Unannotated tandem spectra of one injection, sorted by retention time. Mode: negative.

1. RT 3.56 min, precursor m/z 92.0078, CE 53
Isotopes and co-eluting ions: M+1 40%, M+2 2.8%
55.373 <1.000> 62.216 <0.897> 85.501 <0.989>

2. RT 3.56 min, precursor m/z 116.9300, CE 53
90.011 <0.048> 99.927 <1.000> 116.930 <0.566>

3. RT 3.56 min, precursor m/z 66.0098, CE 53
66.010 <1.000>

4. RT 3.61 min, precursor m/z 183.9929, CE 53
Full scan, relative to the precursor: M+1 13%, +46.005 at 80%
68.996 <1.000> 69.999 <0.452> 91.992 <0.041> 112.987 <0.063> 113.990 <0.198> 137.907 <0.056>

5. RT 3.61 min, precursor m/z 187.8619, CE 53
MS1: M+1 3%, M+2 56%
61.988 <1.000> 141.869 <0.507> 159.880 <0.291> 187.863 <0.041>

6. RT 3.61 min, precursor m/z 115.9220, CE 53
84.870 <0.474> 99.927 <1.000>

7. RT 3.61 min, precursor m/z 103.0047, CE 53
59.014 <0.923> 61.988 <1.000> 71.988 <0.229> 91.990 <0.288>

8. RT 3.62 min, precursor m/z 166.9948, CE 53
56.939 <0.128> 58.995 <0.118> 68.996 <1.000> 91.991 <0.160> 110.929 <0.138> 132.870 <0.374>

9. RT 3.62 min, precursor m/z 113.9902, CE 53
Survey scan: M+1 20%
68.996 <0.679> 69.999 <1.000> 83.084 <0.142> 109.097 <0.175>

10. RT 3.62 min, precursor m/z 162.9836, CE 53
61.988 <1.000>

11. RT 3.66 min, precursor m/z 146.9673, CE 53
61.988 <1.000>

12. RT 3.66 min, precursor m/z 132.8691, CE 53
68.996 <0.719> 112.987 <0.128> 115.923 <0.087> 132.869 <1.000>

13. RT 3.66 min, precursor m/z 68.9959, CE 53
52.607 <1.000> 63.864 <0.951>

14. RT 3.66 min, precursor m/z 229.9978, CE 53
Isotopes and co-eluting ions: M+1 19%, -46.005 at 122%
68.996 <1.000> 69.999 <0.328> 91.989 <0.045> 91.994 <0.041> 99.927 <0.050> 112.987 <0.198> 113.991 <0.134> 183.993 <0.072>

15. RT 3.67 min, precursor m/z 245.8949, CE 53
61.988 <1.000>

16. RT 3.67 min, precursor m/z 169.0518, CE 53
78.939 <0.253> 83.015 <0.431> 85.030 <0.421> 91.991 <0.316> 134.867 <1.000>

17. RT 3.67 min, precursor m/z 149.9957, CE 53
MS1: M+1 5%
53.955 <0.447> 67.734 <0.539> 86.615 <0.543> 91.990 <1.000> 91.995 <0.724>

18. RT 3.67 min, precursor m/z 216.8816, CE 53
61.988 <1.000> 91.993 <0.056> 99.927 <0.271> 116.930 <0.183> 124.893 <0.366> 180.018 <0.044> 188.895 <0.061> 199.853 <0.048>

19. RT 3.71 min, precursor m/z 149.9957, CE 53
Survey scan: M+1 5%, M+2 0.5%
71.004 <0.139> 102.002 <0.133> 106.006 <0.495> 111.049 <0.137> 149.996 <1.000>

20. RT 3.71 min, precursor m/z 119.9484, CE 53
61.988 <1.000>

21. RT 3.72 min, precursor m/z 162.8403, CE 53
61.988 <1.000> 118.994 <0.049> 162.841 <0.265>

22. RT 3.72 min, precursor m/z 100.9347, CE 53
54.891 <0.170> 57.021 <0.220> 91.991 <0.503> 100.935 <1.000>

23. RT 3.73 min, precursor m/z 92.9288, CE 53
64.007 <0.270> 65.014 <1.000> 65.999 <0.360> 85.970 <0.150> 92.929 <0.387>

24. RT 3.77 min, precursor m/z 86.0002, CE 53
57.042 <0.036> 65.317 <0.036> 65.544 <0.041> 67.765 <0.038> 67.794 <0.036> 70.808 <0.036> 71.444 <0.041> 72.641 <0.039> 73.792 <0.035> 86.000 <1.000>

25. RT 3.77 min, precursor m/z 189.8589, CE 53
61.988 <1.000> 65.944 <0.040> 91.991 <0.068> 143.867 <0.512> 159.033 <0.042> 161.877 <0.239>

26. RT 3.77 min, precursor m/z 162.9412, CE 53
61.988 <1.000> 118.994 <0.073>

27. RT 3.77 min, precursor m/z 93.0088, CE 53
64.007 <0.201> 65.015 <0.833> 65.999 <0.202> 76.981 <0.131> 93.010 <1.000>

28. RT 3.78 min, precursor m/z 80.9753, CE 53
69.763 <1.000>

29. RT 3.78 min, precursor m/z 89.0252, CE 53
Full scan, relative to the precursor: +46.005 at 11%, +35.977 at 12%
54.898 <0.135> 64.928 <0.142> 64.995 <0.155> 89.025 <1.000>

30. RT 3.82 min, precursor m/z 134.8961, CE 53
68.996 <0.055> 91.993 <0.116> 99.927 <0.722> 134.896 <1.000>

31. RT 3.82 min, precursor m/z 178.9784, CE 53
84.991 <1.000> 91.989 <0.072> 148.076 <0.063>

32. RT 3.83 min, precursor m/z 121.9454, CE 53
61.988 <1.000>

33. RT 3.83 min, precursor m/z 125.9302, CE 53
54.638 <0.134> 61.989 <0.159> 62.738 <0.157> 64.652 <0.133> 68.650 <0.138> 81.037 <0.130> 109.788 <0.135> 125.930 <1.000>

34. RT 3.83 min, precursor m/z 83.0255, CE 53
51.192 <0.079> 57.814 <0.068> 57.930 <0.064> 83.026 <1.000>

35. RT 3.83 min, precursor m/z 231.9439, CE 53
61.988 <1.000> 91.990 <0.047> 99.927 <0.248>

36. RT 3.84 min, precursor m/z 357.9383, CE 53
61.988 <1.000>

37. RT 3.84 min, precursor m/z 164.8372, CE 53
61.988 <0.693> 66.976 <0.144> 83.930 <0.162> 91.990 <0.243> 164.837 <1.000>

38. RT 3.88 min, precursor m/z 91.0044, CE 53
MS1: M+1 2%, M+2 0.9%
59.809 <0.991> 63.482 <0.827> 79.237 <1.000>

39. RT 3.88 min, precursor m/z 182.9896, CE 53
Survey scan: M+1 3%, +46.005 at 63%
68.996 <1.000> 112.987 <0.263>

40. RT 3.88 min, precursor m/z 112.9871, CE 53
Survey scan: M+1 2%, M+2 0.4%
68.996 <1.000> 112.987 <0.042>

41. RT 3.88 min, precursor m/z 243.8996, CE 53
61.988 <1.000> 89.927 <0.046>

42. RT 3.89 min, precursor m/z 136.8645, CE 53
59.046 <0.073> 65.999 <0.132> 79.958 <0.101> 91.993 <0.086> 93.036 <0.139> 99.927 <0.339> 100.086 <0.081> 113.086 <0.081> 131.045 <0.080> 136.864 <1.000>

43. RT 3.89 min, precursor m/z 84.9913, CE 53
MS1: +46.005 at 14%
62.885 <0.109> 69.843 <0.123> 84.991 <1.000>

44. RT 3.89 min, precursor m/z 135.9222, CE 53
61.988 <1.000> 65.014 <0.103> 68.902 <0.078> 91.989 <0.109> 91.994 <0.090> 100.927 <0.093>

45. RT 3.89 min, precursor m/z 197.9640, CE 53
61.988 <1.000> 68.960 <0.070> 68.996 <0.370> 91.990 <0.148> 160.843 <0.094> 162.840 <0.460>

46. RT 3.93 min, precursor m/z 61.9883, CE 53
61.988 <1.000>

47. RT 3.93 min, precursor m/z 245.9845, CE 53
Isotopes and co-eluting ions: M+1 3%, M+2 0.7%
61.988 <1.000>

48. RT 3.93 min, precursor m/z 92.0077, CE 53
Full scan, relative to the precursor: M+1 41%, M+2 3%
52.519 <0.751> 54.637 <0.933> 70.103 <0.792> 73.322 <1.000>

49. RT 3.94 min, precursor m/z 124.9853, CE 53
61.988 <1.000> 91.991 <0.066>

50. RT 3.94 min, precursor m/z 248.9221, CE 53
61.090 <0.078> 61.988 <0.458> 99.927 <1.000> 195.047 <0.106>

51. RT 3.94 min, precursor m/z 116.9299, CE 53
58.927 <0.065> 62.019 <0.062> 66.010 <0.095> 96.029 <0.080> 100.927 <1.000>

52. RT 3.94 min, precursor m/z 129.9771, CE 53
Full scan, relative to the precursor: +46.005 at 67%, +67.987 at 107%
51.937 <0.048> 61.988 <1.000> 62.912 <0.072> 65.979 <0.059> 91.988 <0.062> 91.993 <0.094>

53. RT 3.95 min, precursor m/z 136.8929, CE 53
57.060 <0.163> 65.898 <0.149> 65.999 <0.355> 93.036 <0.247> 99.927 <0.845> 136.893 <1.000>

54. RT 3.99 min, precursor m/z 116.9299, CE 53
99.927 <1.000> 116.930 <0.509>

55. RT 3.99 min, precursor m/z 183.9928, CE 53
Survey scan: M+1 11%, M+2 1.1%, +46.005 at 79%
68.996 <1.000> 69.999 <0.477> 112.987 <0.132> 113.990 <0.204>

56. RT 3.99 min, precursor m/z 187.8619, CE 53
61.988 <1.000> 91.991 <0.048> 141.869 <0.541> 159.880 <0.363>

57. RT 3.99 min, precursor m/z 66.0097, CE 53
66.010 <1.000>

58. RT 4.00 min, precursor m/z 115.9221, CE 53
62.003 <0.320> 91.990 <0.593> 96.908 <0.393> 99.927 <1.000> 115.922 <0.614>

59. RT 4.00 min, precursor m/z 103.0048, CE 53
59.014 <1.000> 61.988 <0.795> 91.990 <0.265>

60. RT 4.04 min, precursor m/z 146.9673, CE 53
61.988 <1.000>

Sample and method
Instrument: Thermo Q Exactive Orbitrap
Run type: blank
Dataset: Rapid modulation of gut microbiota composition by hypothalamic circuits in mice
